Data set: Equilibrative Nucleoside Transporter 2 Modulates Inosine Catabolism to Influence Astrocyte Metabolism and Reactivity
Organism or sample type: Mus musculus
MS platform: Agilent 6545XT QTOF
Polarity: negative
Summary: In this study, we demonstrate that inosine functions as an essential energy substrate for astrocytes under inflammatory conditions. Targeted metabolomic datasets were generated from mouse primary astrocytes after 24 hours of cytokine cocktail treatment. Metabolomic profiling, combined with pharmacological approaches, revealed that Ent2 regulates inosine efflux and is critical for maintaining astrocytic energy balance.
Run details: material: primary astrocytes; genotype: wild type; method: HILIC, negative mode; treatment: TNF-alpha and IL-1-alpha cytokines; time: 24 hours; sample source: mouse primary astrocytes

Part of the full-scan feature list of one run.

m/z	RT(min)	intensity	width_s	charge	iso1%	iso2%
85.0	4.54	7.4e2	7	-	-	-
184.0	4.55	1.8e3	4	-	-	-
168.0	4.55	1.2e3	5	-	-	-
157.0	4.60	5.5e2	3	-	-	-
307.1	4.62	7.4e2	4	-	-	-
88.0	4.65	1.1e4	4	-	-	-
132.0	4.65	1.1e4	3	-	-	-
154.0	4.65	5.6e2	4	-	-	-
72.0	4.65	4.7e2	3	-	-	-
114.0	4.65	4.4e2	3	-	-	-
170.0	4.66	7.0e2	4	-	-	-
225.1	4.67	2.4e3	5	-	-	-
115.0	4.68	3.2e3	5	-	-	-
133.0	4.68	3.2e3	4	-	-	-
71.0	4.68	2.8e3	5	-	-	-
89.0	4.68	1.1e3	5	-	-	-
73.0	4.69	1.6e3	4	-	-	-
160.1	4.70	8.1e2	3	-	-	-
116.1	4.70	3.7e2	2	-	-	-
79.0	4.71	3.7e2	5	-	-	-
272.1	4.77	4.4e2	3	-	-	-
81.0	4.85	1.6e3	4	-	-	-
79.0	4.86	2.4e3	5	-	-	-
386.0	4.86	1.3e3	3	-	-	-
434.1	4.88	3.8e2	3	-	-	-
157.0	4.90	7.0e2	26	-	-	-
346.1	5.02	2.9e3	4	1	12	-
141.0	5.05	8.7e2	25	-	-	-
336.0	5.10	4.4e2	2	-	-	-
197.0	5.10	6.4e2	15	-	-	-
662.1	5.12	8.5e2	3	-	-	-
606.1	5.13	1.0e4	3	1	12	-
644.0	5.13	8.3e2	3	-	-	-
540.1	5.13	6.2e2	3	-	-	-
628.1	5.13	3.9e2	2	-	-	-
97.0	5.15	6.5e3	3	-	-	-
146.0	5.15	4.0e3	3	1	10	-
121.0	5.15	2.3e3	6	-	-	-
190.0	5.15	1.3e3	3	-	-	-
116.9	5.15	8.1e2	4	-	-	-
80.0	5.15	7.4e2	3	-	-	-
176.9	5.15	4.0e2	3	-	-	-
333.1	5.16	2.6e3	3	-	-	-
173.0	5.21	1.5e3	7	-	-	-
77.0	5.22	4.2e3	62	1	9	-
119.0	5.22	2.0e3	15	-	-	-
154.9	5.23	1.5e3	7	-	-	-
428.0	5.23	6.7e2	3	-	-	-
157.0	5.23	4.2e2	5	-	-	-
487.1	5.24	8.6e2	3	-	-	-
95.0	5.25	9.9e2	47	-	-	-
323.0	5.26	7.0e3	3	1	8	-
77.0	5.26	1.1e3	19	-	-	-
97.0	5.26	8.8e2	3	-	-	-
190.0	5.27	1.5e3	5	-	-	-
79.0	5.28	5.4e4	3	-	-	-
210.0	5.28	2.2e3	2	-	-	-
97.0	5.28	1.0e3	2	-	-	-
232.0	5.28	6.9e2	3	-	-	-
146.0	5.29	4.8e3	5	1	10	-
248.0	5.29	9.8e2	4	-	-	-
63.0	5.29	6.5e2	3	-	-	-
176.9	5.29	4.8e2	10	-	-	-
524.1	5.30	2.1e3	3	1	18	-
85.0	5.32	3.7e3	3	-	-	-
173.0	5.33	1.3e3	6	-	-	-
154.9	5.33	1.1e3	6	-	-	-
129.0	5.33	5.5e2	3	-	-	-
445.1	5.34	2.2e3	3	-	-	-
141.0	5.34	5.4e2	7	-	-	-
369.0	5.35	4.6e2	2	-	-	-
62.0	5.35	3.7e2	5	-	-	-
347.0	5.36	1.5e4	3	1	8	-
385.0	5.36	7.4e2	3	-	-	-
136.9	5.37	4.0e2	4	-	-	-
165.0	5.40	6.3e2	5	-	-	-
154.0	5.41	4.6e2	3	-	-	-
178.9	5.42	2.1e3	3	-	-	-
196.9	5.43	9.3e2	12	-	-	-
174.9	5.45	1.4e3	5	-	-	-
296.9	5.45	6.7e2	4	-	-	-
79.0	5.45	4.6e5	9	1	0	-
97.0	5.45	1.6e5	5	-	-	-
194.9	5.45	1.9e4	5	-	-	-
176.9	5.45	9.0e3	5	-	-	-
292.9	5.45	4.2e3	6	-	-	-
236.9	5.45	4.0e3	4	-	-	-
278.9	5.45	3.0e3	4	-	-	-
63.0	5.45	2.7e3	9	-	-	-
414.8	5.45	1.3e3	3	-	-	-
334.9	5.45	1.2e3	4	-	-	-
254.9	5.45	1.1e3	5	-	-	-
156.9	5.45	1.1e3	4	-	-	-
232.9	5.45	1.0e3	8	-	-	-
158.9	5.45	6.6e2	5	-	-	-
260.9	5.45	5.4e2	5	-	-	-
314.9	5.45	5.3e2	6	-	-	-
412.9	5.45	5.0e2	6	-	-	-
314.9	5.45	4.8e2	4	-	-	-
198.9	5.45	4.3e2	10	-	-	-
